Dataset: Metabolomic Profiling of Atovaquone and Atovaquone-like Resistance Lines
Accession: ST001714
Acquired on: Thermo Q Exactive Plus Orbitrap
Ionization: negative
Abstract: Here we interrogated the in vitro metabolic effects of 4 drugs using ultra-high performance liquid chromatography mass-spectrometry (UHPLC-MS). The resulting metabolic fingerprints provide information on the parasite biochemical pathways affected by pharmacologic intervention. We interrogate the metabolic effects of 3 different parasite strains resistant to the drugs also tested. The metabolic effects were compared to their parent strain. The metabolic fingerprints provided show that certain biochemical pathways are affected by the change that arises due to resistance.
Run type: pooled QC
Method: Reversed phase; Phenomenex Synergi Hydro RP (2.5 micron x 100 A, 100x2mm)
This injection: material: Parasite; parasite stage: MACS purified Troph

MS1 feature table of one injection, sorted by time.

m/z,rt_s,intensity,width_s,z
272.187,1046,5.5e5,15,-
524.371,1046,1.0e5,11,1
336.180,1047,1.3e5,14,-
507.344,1047,6.3e5,7,1
330.177,1047,1.3e5,17,-
442.206,1048,1.8e5,6,1
441.298,1048,1.8e5,14,1
465.297,1048,1.6e5,8,1
497.324,1048,1.2e5,12,1
275.075,1049,1.4e5,7,1
499.303,1050,4.6e5,7,1
481.329,1050,1.8e5,7,1
456.345,1050,1.2e5,13,1
468.345,1050,3.6e5,8,1
284.223,1051,1.7e5,14,-
281.224,1052,9.5e4,15,-
301.213,1053,4.1e5,15,1
272.151,1053,3.0e5,10,1
314.198,1053,2.2e5,23,1
270.135,1054,6.5e5,7,1
398.032,1054,2.1e5,6,1
298.166,1054,1.9e5,15,-
481.293,1054,1.6e5,7,1
568.470,1054,1.6e5,11,-
509.360,1055,6.9e5,7,1
359.255,1055,3.3e5,21,-
328.213,1055,1.6e5,10,1
442.318,1056,1.2e5,7,1
318.184,1057,2.4e5,8,1
510.391,1058,1.6e5,11,1
292.177,1058,1.6e5,10,1
321.154,1058,1.4e5,6,-
329.245,1058,1.4e5,14,-
282.244,1058,1.3e5,10,1
319.216,1058,1.0e5,8,1
284.187,1059,2.4e5,7,-
283.239,1059,1.0e5,8,-
583.470,1060,2.6e5,7,1
354.284,1060,2.1e5,11,-
292.192,1060,1.5e5,9,1
254.176,1060,1.0e5,12,-
542.454,1060,1.4e5,10,1
405.283,1061,5.4e5,7,1
584.501,1061,1.8e5,8,1
362.272,1061,1.6e5,6,1
271.155,1061,9.1e4,8,-
527.407,1062,3.0e5,9,1
382.258,1062,2.3e5,8,1
460.365,1062,1.6e5,8,1
459.381,1062,1.2e5,8,1
601.516,1062,1.1e5,5,1
515.443,1062,1.1e5,8,1
530.454,1062,1.0e5,5,1
289.213,1062,7.2e5,9,1
351.033,1062,1.7e5,6,1
567.474,1062,1.7e5,6,1
543.401,1062,1.6e5,7,1
541.349,1062,1.2e5,7,1
347.168,1063,2.0e5,9,-
348.164,1063,4.3e5,9,1
485.287,1063,2.1e5,6,1
568.506,1063,1.9e5,6,1
444.389,1063,1.7e5,8,-
585.521,1063,1.5e5,6,1
326.234,1063,1.4e5,8,-
492.417,1063,1.1e5,8,1
526.459,1063,1.1e5,8,1
328.286,1063,9.2e4,12,-
549.388,1064,1.0e5,8,1
511.412,1064,3.9e5,8,1
514.459,1064,3.0e5,6,1
344.281,1064,1.2e5,9,-
444.370,1064,9.9e4,8,1
350.268,1064,9.3e4,8,-
443.386,1065,6.2e5,9,-
389.288,1065,4.8e5,9,1
466.292,1065,4.0e5,6,1
543.438,1065,4.0e5,6,1
380.248,1065,3.3e5,8,1
591.508,1065,3.3e5,6,1
524.407,1065,1.8e5,6,1
499.448,1065,1.5e5,9,1
376.307,1065,1.4e5,8,1
324.143,1065,1.2e5,9,-
352.247,1065,1.1e5,10,-
330.265,1065,9.8e4,9,-
485.323,1066,6.6e5,5,1
527.443,1066,5.4e5,5,1
485.360,1066,3.6e5,5,1
317.208,1066,2.1e5,8,1
347.204,1066,1.7e5,6,-
278.153,1066,1.1e5,6,-
653.559,1066,9.2e4,7,1
348.201,1066,2.9e5,7,1
508.412,1066,1.9e5,10,1
324.179,1066,1.2e5,6,-
357.240,1066,1.2e5,14,-
466.329,1067,2.6e5,5,1
402.286,1067,1.5e5,7,1
314.270,1067,1.1e5,12,-
471.344,1067,3.7e5,5,1
497.433,1067,2.7e5,8,1
529.422,1068,2.2e5,11,-
257.187,1068,1.0e5,9,-
268.192,1068,9.4e4,9,-
331.224,1068,9.4e4,9,-
272.187,1069,5.9e5,9,1
316.213,1069,5.5e5,6,1
274.166,1069,4.0e5,7,-
565.459,1069,3.2e5,5,1
388.271,1069,2.0e5,6,1
264.137,1069,2.0e5,5,1
275.187,1069,1.8e5,8,1
297.182,1070,2.3e5,10,1
279.208,1070,1.5e5,6,1
355.260,1070,1.1e5,10,1
316.169,1070,1.0e5,5,-
452.314,1070,1.2e5,8,-
533.393,1071,1.8e5,11,1
453.443,1071,1.5e5,5,1
284.151,1071,2.0e5,7,1
456.344,1071,1.3e5,20,1
338.270,1071,1.1e5,8,-
390.151,1071,1.1e5,17,-
294.132,1071,9.7e4,26,-
469.292,1072,4.1e5,9,1
439.318,1072,3.5e5,5,1
595.444,1072,1.5e5,6,1
500.334,1072,9.2e4,7,1
434.303,1073,4.2e5,7,1
526.386,1073,1.4e5,18,-
290.158,1073,1.5e5,11,-
725.417,1074,3.5e5,7,1
309.151,1074,3.1e5,12,-
484.339,1074,1.2e5,18,-
311.123,1074,1.0e5,8,-
580.433,1074,9.1e4,9,1
497.323,1074,1.5e5,11,1
539.334,1074,1.3e5,10,1
973.548,1074,1.0e5,9,1
436.319,1075,2.3e5,12,-
718.397,1075,1.1e5,6,1
292.154,1075,9.9e4,9,-
457.328,1075,4.9e5,8,1
525.355,1075,4.8e5,11,1
272.150,1075,3.6e5,6,1
298.943,1075,3.0e5,5,-
524.371,1075,2.7e5,16,1
385.271,1075,2.5e5,16,-
324.122,1075,2.5e5,9,1
253.192,1075,1.9e5,10,1
480.344,1075,1.8e5,7,-
413.267,1075,1.8e5,7,-
284.104,1075,1.5e5,10,-
439.282,1075,1.4e5,15,1
261.171,1075,1.1e5,16,-
287.198,1075,1.0e5,12,-
524.286,1075,9.1e4,10,1
386.255,1076,5.3e5,14,1
300.182,1076,2.7e5,15,1
328.177,1076,2.2e5,12,-
540.365,1076,2.1e5,10,1
538.350,1076,1.7e5,9,1
262.122,1076,1.6e5,13,1
322.133,1076,1.5e5,12,1
511.339,1076,1.5e5,16,1
483.308,1076,9.6e4,16,1
524.343,1076,9.6e4,12,-
481.292,1076,9.5e4,9,-
485.323,1077,5.5e5,7,1
521.323,1077,1.0e5,8,1
427.282,1077,9.1e4,8,1
471.308,1078,7.0e5,7,1
470.324,1078,3.3e5,13,1
485.340,1078,2.6e5,8,1
482.360,1078,1.2e5,13,1
507.269,1078,1.0e5,5,1
274.166,1078,4.3e5,9,1
294.171,1078,3.1e5,8,1
260.150,1078,1.6e5,15,1
256.228,1078,1.5e5,8,1
452.266,1079,4.1e5,5,-
529.348,1079,9.5e4,11,1
523.339,1079,3.2e5,14,-
345.281,1079,2.4e5,8,-
533.394,1079,2.1e5,7,1
493.329,1079,1.2e5,23,-
317.208,1079,9.3e4,8,-
343.261,1080,2.9e5,9,-
366.263,1080,2.8e5,8,1
495.344,1080,1.4e5,18,1
303.193,1080,1.4e5,6,-
512.371,1080,1.3e5,9,-
330.177,1080,1.2e5,15,-
513.427,1080,9.3e4,8,1
497.360,1082,1.8e5,11,1
499.449,1082,1.4e5,6,1
302.234,1082,9.6e4,7,-
390.285,1083,1.1e5,8,1
302.197,1084,7.3e5,9,1
495.417,1084,1.9e5,7,1
354.265,1084,1.6e5,7,1
481.310,1084,9.7e4,6,1
455.350,1085,4.5e5,4,1
489.295,1085,3.0e5,5,1
483.344,1085,2.9e5,5,1
522.355,1085,2.8e5,5,1
566.454,1085,1.4e5,18,1
399.287,1085,1.3e5,5,1
400.271,1085,1.2e5,5,1
511.376,1085,1.2e5,5,-
538.386,1085,1.2e5,9,1
310.239,1085,1.1e5,7,-
369.276,1085,1.1e5,8,-
302.179,1085,9.5e4,8,-
284.224,1085,6.7e5,7,1
346.185,1085,6.5e5,5,1
481.329,1085,4.1e5,4,1
322.164,1085,3.8e5,6,1
286.239,1085,3.4e5,22,1
345.189,1085,3.2e5,5,-
418.264,1085,2.8e5,4,1
295.203,1085,2.6e5,7,1
328.286,1085,1.6e5,7,1
432.279,1085,1.4e5,4,-
344.979,1085,1.3e5,6,-
267.172,1085,1.3e5,10,-
506.360,1085,1.1e5,6,-
453.334,1086,1.0e5,7,1
340.286,1086,9.7e4,7,-
482.324,1087,1.4e5,5,1
454.282,1087,9.3e4,8,-
251.132,1087,3.0e5,6,1
468.309,1087,2.3e5,8,1
352.250,1087,1.1e5,5,-
351.266,1088,4.0e5,7,1
438.287,1088,1.6e5,4,1
301.177,1088,5.1e5,6,-
452.314,1088,9.9e4,8,-
292.153,1089,3.0e5,7,1
421.308,1089,2.4e5,8,1
298.167,1089,1.7e5,15,-
282.948,1089,1.6e5,5,-
520.376,1089,1.0e5,7,1
368.317,1089,9.5e4,7,1
313.120,1090,1.2e5,6,1
334.173,1090,1.1e5,7,-
536.371,1091,2.7e5,9,1
335.169,1091,2.3e5,7,-
509.324,1091,2.0e5,7,1
440.302,1091,1.9e5,6,1
337.286,1091,1.3e5,7,1
352.177,1091,9.7e4,7,-
456.297,1092,2.3e5,6,1
333.219,1092,1.5e5,6,1
399.203,1093,2.1e5,7,1
267.208,1093,2.0e5,7,1
566.334,1093,1.2e5,5,1
724.414,1093,9.8e4,6,1
528.355,1094,1.5e5,5,1
454.329,1094,2.3e5,5,1
473.323,1094,1.4e5,6,1
525.355,1095,4.4e5,9,1
597.413,1095,2.1e5,5,1
286.166,1096,4.3e5,13,1
542.381,1096,2.4e5,5,1
349.196,1096,1.5e5,6,-
330.193,1096,1.2e5,30,1
386.328,1096,1.0e5,8,1
335.211,1096,1.0e5,8,-
334.179,1096,1.0e5,8,-
495.308,1096,9.8e4,7,1
256.192,1096,9.8e4,11,-
403.231,1096,9.1e4,7,-
526.386,1097,2.8e5,10,1
270.244,1097,2.6e5,38,1
404.227,1097,1.9e5,7,1
356.281,1097,1.1e5,6,-
352.213,1097,9.5e4,44,-
307.155,1097,1.2e5,7,-
428.313,1098,2.3e5,9,1
301.213,1098,1.4e5,13,-
354.193,1098,9.3e4,8,-
250.181,1099,1.4e5,11,1
298.275,1099,3.3e5,7,1
294.244,1099,1.7e5,7,1
313.120,1099,1.2e5,8,1
285.182,1100,1.8e5,7,1
510.392,1100,1.7e5,16,1
342.193,1100,1.0e5,26,-
356.208,1102,4.2e5,8,1
937.242,1102,1.8e5,13,-
540.366,1102,1.5e5,16,-
313.214,1102,4.1e5,10,1
284.151,1103,2.2e5,7,1
311.234,1104,1.9e5,8,1
538.386,1104,1.8e5,17,1
347.211,1104,9.2e4,8,-
483.308,1104,9.2e4,9,1
266.176,1105,4.6e5,15,1
509.360,1105,4.4e5,14,1
252.197,1105,4.2e5,7,1
269.140,1105,2.0e5,7,1
938.245,1105,9.1e4,13,1
267.208,1105,2.6e5,7,1
453.370,1105,2.6e5,8,1
479.350,1105,2.2e5,7,1
393.349,1105,1.7e5,7,1
299.198,1106,1.5e5,8,-
468.117,1107,1.3e5,14,2
312.182,1108,4.0e5,35,-
255.172,1108,1.1e5,9,-
299.270,1108,9.1e4,8,-
329.245,1108,5.7e5,13,1
284.187,1108,5.6e5,11,1
359.292,1108,3.6e5,9,-
566.454,1108,3.5e5,7,1
395.292,1108,2.7e5,12,1
327.229,1108,2.5e5,7,1
264.161,1108,1.3e5,8,-
291.172,1108,1.3e5,6,-
272.187,1109,5.2e5,15,1
522.355,1109,3.5e5,5,1
523.339,1109,2.6e5,27,-
375.279,1109,2.2e5,8,1
427.354,1109,9.8e4,12,-
272.151,1109,1.2e5,7,-
339.302,1110,5.2e5,11,1
358.205,1110,1.2e5,11,-
264.197,1111,6.7e5,11,1
315.265,1111,5.8e5,8,1
325.214,1111,3.0e5,20,-
378.190,1111,1.6e5,9,1
495.344,1111,1.3e5,13,-
580.434,1111,1.1e5,13,1
306.192,1111,5.0e5,7,1
536.371,1111,4.3e5,6,1
580.470,1111,4.0e5,5,1
539.370,1111,2.9e5,8,1
252.161,1111,2.9e5,20,1
523.375,1111,2.8e5,8,1
394.976,1111,2.4e5,5,-
451.318,1111,1.7e5,8,1
594.449,1111,1.5e5,4,1
537.391,1111,1.3e5,5,-
487.339,1111,1.2e5,5,1
350.234,1111,1.1e5,7,-
493.365,1111,9.9e4,8,-
483.344,1111,9.7e4,20,-
552.402,1111,9.3e4,7,-
253.145,1112,5.8e5,6,1
322.164,1112,4.8e5,6,1
489.295,1112,1.8e5,6,1
527.370,1112,1.2e5,47,-
537.355,1112,5.3e5,6,1
345.189,1112,4.8e5,7,1
399.287,1112,2.9e5,12,1
503.311,1112,2.2e5,5,1
484.340,1112,1.9e5,8,1
521.360,1112,1.9e5,6,1
494.313,1112,1.1e5,4,-
470.332,1112,1.1e5,8,-
580.397,1113,1.2e5,8,1
550.386,1113,1.0e5,7,-
593.381,1114,1.3e5,6,-
553.386,1114,1.7e5,6,-
471.344,1114,1.3e5,9,1
402.212,1115,4.0e5,8,1
339.229,1115,3.8e5,9,1
360.293,1115,1.7e5,11,1
316.908,1115,7.3e5,5,1
401.339,1115,5.0e5,11,1
257.187,1115,2.9e5,13,-
279.208,1115,2.5e5,11,1
341.208,1115,2.4e5,7,1
290.198,1115,2.2e5,9,-
381.276,1115,2.0e5,8,1
401.215,1115,1.9e5,8,-
281.187,1115,1.4e5,14,-
498.355,1115,1.3e5,6,-
373.141,1115,1.3e5,6,-
322.899,1115,1.1e5,6,-
554.381,1115,1.1e5,15,-
277.192,1115,1.1e5,11,-
310.166,1115,1.0e5,15,-
384.312,1116,1.5e5,9,1
404.242,1116,9.7e4,5,-
301.213,1117,3.1e5,9,1
372.276,1117,2.4e5,5,1
540.402,1117,1.8e5,13,1
356.281,1117,1.7e5,8,1
383.292,1117,1.7e5,6,1
262.181,1117,1.4e5,8,-
483.417,1117,1.3e5,5,-
379.224,1117,1.3e5,8,-
390.227,1117,1.3e5,7,-
354.265,1117,1.2e5,6,-
434.311,1117,1.2e5,6,-
388.271,1117,1.1e5,9,-
406.279,1117,1.0e5,24,-
